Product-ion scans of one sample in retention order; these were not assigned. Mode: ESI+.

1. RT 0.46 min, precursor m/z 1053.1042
86.0931:7 132.1004:16 170.0581:6 204.0376:4 226.0189:9 242.0136:5 393.0819:5 587.4028:7 714.0479:7 785.3222:7 922.0120:100 922.1157:9 923.0123:23 924.0219:13

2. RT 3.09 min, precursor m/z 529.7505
98.0603:17 116.0863:14 120.0824:15 150.0463:15 167.0893:16 199.1013:15 201.1244:31 213.0877:15 215.1357:16 217.1138:50 223.8336:18 241.0776:17 247.1080:100 271.1346:16 274.0819:15 287.0332:16 292.1819:16 329.1578:16 347.1296:15 357.1600:15 387.1888:17 387.7092:20 404.0590:16 433.4897:15 452.2126:17 479.1967:15 501.2388:19 528.1987:21

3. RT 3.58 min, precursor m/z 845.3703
116.0671:13 176.0432:14 185.0897:15 195.0786:24 229.1560:15 242.1111:12 263.1039:13 326.2004:13 343.1497:14 353.0401:13 356.1132:15 415.1348:14 421.0283:12 441.2016:13 450.3551:13 470.1945:47 471.2025:13 488.2033:12 551.2480:20 596.9719:12 600.7126:14 617.2549:18 618.2596:24 635.2663:100 636.2565:19 697.2047:14 782.1012:12 843.3560:15

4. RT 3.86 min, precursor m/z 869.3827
102.0088:57 139.9135:48 183.1474:65 416.9222:46 469.3181:51 563.2543:69 583.0077:53 594.5500:61 598.0839:48 622.8262:52 640.7733:62 650.1667:49 823.8931:77 844.6312:49 850.5747:58 853.4236:58 861.3746:57 861.6196:55 862.1011:69 865.3887:100 865.6210:47 866.6216:49 866.8674:59 866.9200:48 867.2830:46 867.4000:54 867.8626:56 869.3917:55

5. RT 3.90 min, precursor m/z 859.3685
136.0723:62 148.9647:63 177.0837:74 191.0761:71 205.0906:80 294.3095:65 346.2895:58 409.7409:74 557.2273:56 570.2109:56 617.0999:64 691.1705:58 694.0897:61 695.2109:68 700.9304:58 709.9427:77 724.3154:61 725.6695:62 747.9698:57 764.0331:56 818.0212:61 846.4291:70 849.3869:63 852.8026:100 852.8723:58 854.4811:65 856.8128:81 859.3790:63

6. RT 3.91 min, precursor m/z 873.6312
86.0913:9 115.0690:14 580.5339:10 587.0803:13 645.6031:8 650.0909:9 694.9279:9 717.1217:10 731.6255:13 742.9658:9 831.6485:11 851.8683:9 853.6446:9 854.3939:11 856.2659:11 858.5942:9 859.8703:9 861.6374:10 862.1276:9 866.6101:8 867.8629:11 868.4515:10 868.8646:9 869.1517:11 871.5561:9 871.8770:20 872.1298:100 873.6397:9

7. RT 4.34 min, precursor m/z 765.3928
80.9451:9 104.0488:9 163.9284:12 185.0192:10 226.1504:13 235.1038:14 242.0860:13 302.1492:100 303.1505:12 304.1504:10 317.1410:11 379.1731:11 413.3944:13 434.3054:12 444.8875:14 450.7005:10 464.2637:17 489.3233:10 500.1201:9 540.8739:11 543.8784:10 545.9479:11 555.2913:14 559.2513:9 580.9456:9 631.9478:11 718.2184:10 762.3250:11

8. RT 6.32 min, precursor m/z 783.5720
135.1532:17 146.9801:15 160.0122:14 176.0666:12 184.0732:100 185.1814:14 215.0354:12 329.1505:12 345.1472:12 369.2254:14 383.9334:12 437.1926:19 439.9617:11 451.3167:13 453.1429:15 455.8127:12 477.1840:17 526.6464:12 528.0387:11 537.3706:12 556.5562:13 603.5457:21 631.1333:16 670.4139:15 723.4930:15 723.5447:14 728.1344:11 783.5794:13

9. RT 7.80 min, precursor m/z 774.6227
95.0852:6 104.1036:5 124.9983:9 162.9527:5 178.1408:6 184.0718:100 185.0748:12 201.1612:6 205.0964:7 222.1062:5 252.2699:6 264.2634:20 265.2737:7 300.2870:5 323.1484:5 337.2678:6 341.3138:6 464.7390:5 504.3570:6 574.5494:12 574.5948:8 575.5731:6 592.5729:12 598.2009:5 633.5757:10 634.5829:6 772.5383:7 772.6124:7

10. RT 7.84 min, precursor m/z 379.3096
95.0447:8 125.0808:5 135.1167:4 145.0485:5 145.0940:5 146.0942:6 169.0768:5 176.0645:5 176.9519:6 181.7892:4 182.0816:15 184.0712:8 187.1076:5 195.0868:11 196.0981:9 246.9981:4 251.1581:5 286.2296:4 293.3016:5 296.0862:5 305.1678:7 321.3221:4 323.2063:4 337.1925:7 337.9004:3 338.2147:5 362.3528:5 379.3095:100

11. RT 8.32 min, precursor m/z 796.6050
58.8945:10 93.0647:11 107.8753:9 138.0506:9 148.9794:11 162.9528:17 184.0715:100 185.0769:11 204.0843:15 281.2468:9 283.0298:9 286.1451:9 314.3086:9 340.3085:9 341.2945:12 345.2179:10 353.2615:9 364.3453:10 478.3317:9 577.5161:9 617.5251:14 651.5448:18 657.5850:15 677.4381:9 776.5850:11 783.5703:9 794.5543:11 794.6197:11

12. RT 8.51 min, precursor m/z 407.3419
83.0640:2 86.1043:2 111.1140:2 119.0349:2 124.9953:3 133.0907:2 145.1034:2 148.9406:2 151.1101:2 166.0582:2 167.1050:2 169.0817:2 182.0833:16 183.0864:5 184.0733:13 184.9816:2 193.8589:2 195.0925:4 203.1794:3 214.1505:2 215.0474:2 221.0766:2 262.2566:2 264.2658:3 337.2462:2 380.2815:2 399.4178:2 407.3411:100

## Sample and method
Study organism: Homo sapiens
MS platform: maXis
Preparation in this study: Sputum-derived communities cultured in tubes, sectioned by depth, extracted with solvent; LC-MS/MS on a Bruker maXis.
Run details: material: sputum culture section
Title: 3D WinCF Tubes
Keywords: cystic fibrosis
Repository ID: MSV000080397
